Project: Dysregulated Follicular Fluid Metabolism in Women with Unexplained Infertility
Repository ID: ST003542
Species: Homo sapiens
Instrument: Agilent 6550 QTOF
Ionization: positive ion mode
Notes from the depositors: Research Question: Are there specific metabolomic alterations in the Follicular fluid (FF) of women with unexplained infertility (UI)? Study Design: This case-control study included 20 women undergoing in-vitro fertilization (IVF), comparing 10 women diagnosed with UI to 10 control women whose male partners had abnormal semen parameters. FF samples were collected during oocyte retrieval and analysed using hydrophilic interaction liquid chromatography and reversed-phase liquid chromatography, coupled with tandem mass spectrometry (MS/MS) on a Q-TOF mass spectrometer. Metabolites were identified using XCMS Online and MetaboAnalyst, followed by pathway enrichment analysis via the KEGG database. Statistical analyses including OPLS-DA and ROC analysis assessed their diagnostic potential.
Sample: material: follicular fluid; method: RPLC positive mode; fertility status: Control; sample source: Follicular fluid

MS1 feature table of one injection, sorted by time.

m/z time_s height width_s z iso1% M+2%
431.3811 638 6.2e4 15 1 25 -
604.5202 638 1.7e4 18 - - -
539.5170 638 1.6e4 12 - - -
526.5112 638 1.6e4 17 1 40 -
675.5369 641 1.1e6 18 1 42 10
723.5334 641 1.1e5 18 1 43 -
568.4202 641 5.8e4 15 1 45 14
566.4482 641 2.6e4 18 1 39 -
540.5295 645 3.8e6 19 1 35 6
701.5523 645 2.4e6 19 1 43 -
689.5518 645 2.2e5 16 1 37 8
184.0709 645 1.7e5 19 1 6 -
678.4980 645 1.8e4 12 1 38 -
584.5457 645 1.8e4 16 1 35 -
703.5680 647 5.0e6 15 1 40 10
730.5305 647 1.9e5 15 1 40 -
725.5482 647 1.5e5 16 1 42 -
537.5286 647 1.1e5 16 - - -
727.5643 647 7.6e4 16 1 41 -
754.5298 647 7.3e4 15 1 44 -
774.5535 647 3.4e4 16 1 50 -
740.5144 647 3.3e4 15 1 56 -
716.5177 647 1.7e4 15 - - -
582.5842 647 1.5e4 16 1 43 -
756.5459 650 2.9e5 17 1 41 -
729.5821 650 1.6e5 17 1 65 27
764.5142 650 4.6e4 15 1 46 -
778.5294 650 3.6e4 15 1 46 -
706.5304 650 3.4e4 17 1 34 -
780.5453 654 2.2e5 17 1 46 -
708.5048 654 2.0e5 17 1 42 10
568.5597 654 1.9e5 15 1 35 6
663.4458 654 8.7e4 17 1 41 10
732.5444 654 7.4e4 17 1 38 -
804.5436 654 5.0e4 21 1 51 -
748.5204 654 3.8e4 17 1 48 -
750.5341 654 3.2e4 15 1 38 -
744.5465 654 3.1e4 15 1 39 18
830.5585 654 2.2e4 19 1 52 -
758.5620 657 2.0e6 32 1 43 -
